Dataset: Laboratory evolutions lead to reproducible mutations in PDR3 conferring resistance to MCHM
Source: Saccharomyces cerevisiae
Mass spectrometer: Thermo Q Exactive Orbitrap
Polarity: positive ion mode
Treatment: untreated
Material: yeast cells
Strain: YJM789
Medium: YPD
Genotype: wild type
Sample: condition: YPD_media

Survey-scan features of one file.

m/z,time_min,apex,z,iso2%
204.123,0.75,6.5e8,1,1
137.046,0.75,7.2e7,1,-
79.990,0.75,9.2e6,-,-
122.097,0.75,6.6e6,-,-
85.029,0.75,3.9e6,1,-
58.066,0.75,2.9e6,-,-
104.108,0.76,1.2e8,1,-
64.017,0.76,3.9e7,-,-
83.061,0.76,3.7e7,-,-
105.043,0.76,1.9e7,-,-
407.239,0.76,6.6e6,1,-
226.105,0.76,5.6e6,1,-
104.107,0.79,1.5e8,1,-
74.097,0.79,3.3e7,-,-
160.076,0.79,3.5e6,1,-
122.097,0.80,1.0e8,1,-
105.070,0.80,1.4e7,1,-
160.133,0.80,1.2e7,1,-
146.097,0.80,4.1e6,1,-
146.118,0.84,8.6e7,1,-
83.061,0.84,3.4e7,-,-
99.092,0.84,4.8e6,1,-
64.017,0.85,3.3e7,-,-
79.990,0.85,6.5e6,-,-
144.102,0.87,3.0e6,1,15
169.076,0.88,7.0e6,1,1
64.017,0.91,3.0e7,-,-
183.113,0.91,5.8e6,1,-
153.041,0.93,1.2e7,1,9
110.061,0.93,4.2e6,1,-
64.017,0.96,2.7e7,-,-
128.082,0.96,4.0e6,1,-
61.040,0.99,2.2e7,-,-
140.068,0.99,4.6e6,-,-
118.087,1.04,5.6e8,1,-
83.061,1.04,7.2e7,-,-
64.017,1.04,4.4e7,1,-
235.165,1.04,4.3e7,1,1
137.046,1.04,2.3e7,1,-
105.043,1.04,2.2e7,1,-
140.068,1.04,1.8e7,1,-
257.147,1.04,8.7e6,1,-
291.070,1.04,3.5e6,1,-
269.088,1.05,1.5e7,1,1
229.155,1.05,1.5e7,1,-
60.045,1.05,7.8e6,-,-
111.021,1.05,6.4e6,1,-
111.520,1.05,6.1e6,1,-
131.534,1.05,5.5e6,-,-
102.067,1.05,5.3e6,-,-
61.040,1.07,3.2e7,-,-
298.097,1.07,4.0e6,1,-
138.092,1.12,1.5e8,1,-
121.065,1.12,1.2e8,1,-
102.128,1.12,1.6e7,-,-
139.095,1.12,1.3e7,1,-
215.139,1.13,5.0e6,1,-
64.017,1.15,3.7e7,-,-
245.186,1.15,5.7e6,1,-
247.177,1.16,1.1e7,1,-
112.087,1.16,4.1e6,-,-
102.128,1.17,1.8e7,-,-
119.090,1.19,1.2e7,-,-
274.092,1.19,5.1e6,1,-
110.021,1.19,3.3e6,-,-
74.097,1.20,2.8e7,-,-
83.061,1.24,1.0e8,-,-
64.017,1.24,2.3e7,-,-
138.092,1.27,1.4e8,1,-
121.065,1.27,1.1e8,1,-
169.076,1.27,3.4e6,1,-
102.128,1.28,2.5e7,1,-
162.113,1.28,2.0e7,1,-
215.139,1.28,4.9e6,1,-
202.180,1.29,3.3e6,1,-
74.097,1.31,4.6e7,1,-
105.043,1.31,9.0e6,-,-
130.098,1.32,5.9e7,1,-
61.040,1.32,3.0e7,-,-
112.087,1.32,7.2e6,1,-
70.066,1.32,3.2e6,1,-
83.061,1.33,1.4e8,-,-
136.062,1.33,1.5e7,1,-
227.125,1.33,4.1e6,-,-
268.104,1.35,4.6e8,1,1
114.067,1.35,4.5e7,-,-
229.155,1.35,1.1e7,1,-
245.186,1.35,7.7e6,1,-
269.101,1.35,7.0e6,-,-
122.068,1.36,5.9e6,-,-
110.021,1.36,5.7e6,-,-
263.139,1.36,4.7e6,-,-
58.066,1.37,4.0e6,-,-
118.087,1.40,1.2e9,1,-
235.165,1.40,1.6e8,1,-
119.090,1.40,6.9e7,1,-
247.177,1.40,3.7e7,1,-
257.147,1.40,3.5e7,1,-
231.145,1.40,2.7e7,1,1
231.171,1.40,2.3e7,1,3
58.066,1.40,9.7e6,-,-
59.074,1.40,4.2e6,-,-
273.121,1.40,3.9e6,-,-
119.090,1.41,3.9e7,1,-
86.097,1.41,3.3e7,-,-
140.068,1.41,3.3e7,1,-
284.099,1.41,2.9e7,1,-
152.057,1.41,9.2e6,1,-
215.139,1.41,6.9e6,1,-
144.982,1.41,5.9e6,-,-
265.155,1.41,3.9e6,1,-
144.066,1.43,3.2e6,-,-
83.061,1.44,1.1e8,-,-
262.098,1.44,4.9e6,-,-
162.059,1.44,4.3e6,-,-
351.177,1.44,4.1e6,-,-
166.086,1.45,1.2e9,1,-
114.067,1.45,2.2e8,1,-
120.081,1.45,1.9e8,1,-
227.125,1.45,8.6e7,1,-
138.055,1.45,9.0e6,-,-
103.055,1.45,4.9e6,-,-
167.084,1.45,4.4e6,-,-
149.060,1.45,3.9e6,-,-
118.066,1.45,3.7e6,-,-
131.050,1.45,3.6e6,-,-
190.087,1.45,3.5e6,-,-
207.113,1.45,3.2e6,-,-
115.064,1.45,2.7e6,-,-
132.102,1.47,2.3e9,1,-
86.097,1.47,1.3e8,1,-
162.113,1.47,8.1e7,1,-
173.129,1.47,1.9e7,1,-
126.022,1.47,1.5e7,-,-
217.155,1.47,1.3e7,1,-
133.099,1.47,8.9e6,1,-
257.117,1.47,8.5e6,-,-
136.048,1.47,7.4e6,-,-
291.101,1.47,4.2e6,-,-
190.013,1.47,3.2e6,-,-
205.097,1.48,1.3e8,1,-
188.071,1.48,3.7e7,1,-
302.208,1.48,5.0e6,-,-
229.155,1.49,6.5e7,1,-
61.040,1.49,2.4e7,-,-
152.022,1.49,1.2e7,-,-
263.139,1.49,3.7e6,-,-
203.139,1.51,1.9e7,-,-
156.042,1.51,1.3e7,1,7
230.114,1.51,9.0e6,-,-
70.066,1.51,4.7e6,-,-
213.124,1.51,3.5e6,-,-
116.071,1.52,3.9e8,1,-
150.059,1.52,1.7e8,1,-
72.082,1.52,3.8e7,1,-
117.074,1.52,2.1e7,1,15
133.032,1.52,1.9e7,1,-
158.093,1.52,1.3e7,-,-
225.970,1.52,6.4e6,1,15
176.092,1.52,2.8e6,-,-
118.087,1.53,8.1e8,1,-
72.082,1.53,8.6e7,1,-
119.090,1.53,4.7e7,1,-
122.925,1.53,2.6e7,1,16
146.093,1.53,8.5e6,-,-
159.113,1.53,6.5e6,-,-
191.983,1.53,4.7e6,-,-
130.087,1.55,2.4e7,1,-
215.139,1.55,9.4e6,1,-
162.076,1.55,7.7e6,-,-
193.998,1.55,6.2e6,-,-
132.113,1.55,4.6e6,-,-
221.092,1.55,4.1e6,1,-
187.108,1.55,3.3e6,-,-
79.990,1.56,9.2e7,1,14
274.176,1.56,5.2e6,1,-
458.770,1.56,3.6e6,1,42
60.056,1.56,2.9e6,-,-
111.045,1.56,2.8e6,-,-
79.990,1.58,1.5e8,1,9
189.124,1.58,9.8e7,1,-
290.847,1.58,2.0e7,1,29
206.886,1.58,1.8e7,1,22
265.035,1.58,1.3e7,1,14
223.108,1.58,9.8e6,1,-
150.078,1.58,6.2e6,-,-
348.997,1.58,5.3e6,-,-
124.923,1.58,5.2e6,-,-
374.809,1.58,3.8e6,1,38
79.990,1.60,1.1e8,1,12
132.077,1.60,6.0e6,-,-
102.128,1.60,4.9e6,-,-
182.081,1.62,1.3e8,1,-
83.061,1.62,9.5e7,-,-
257.993,1.62,1.6e7,1,14
165.055,1.62,1.0e7,1,-
136.076,1.62,9.4e6,1,-
104.071,1.62,9.1e6,1,-
270.193,1.62,4.5e6,1,-
341.955,1.62,3.0e6,-,-
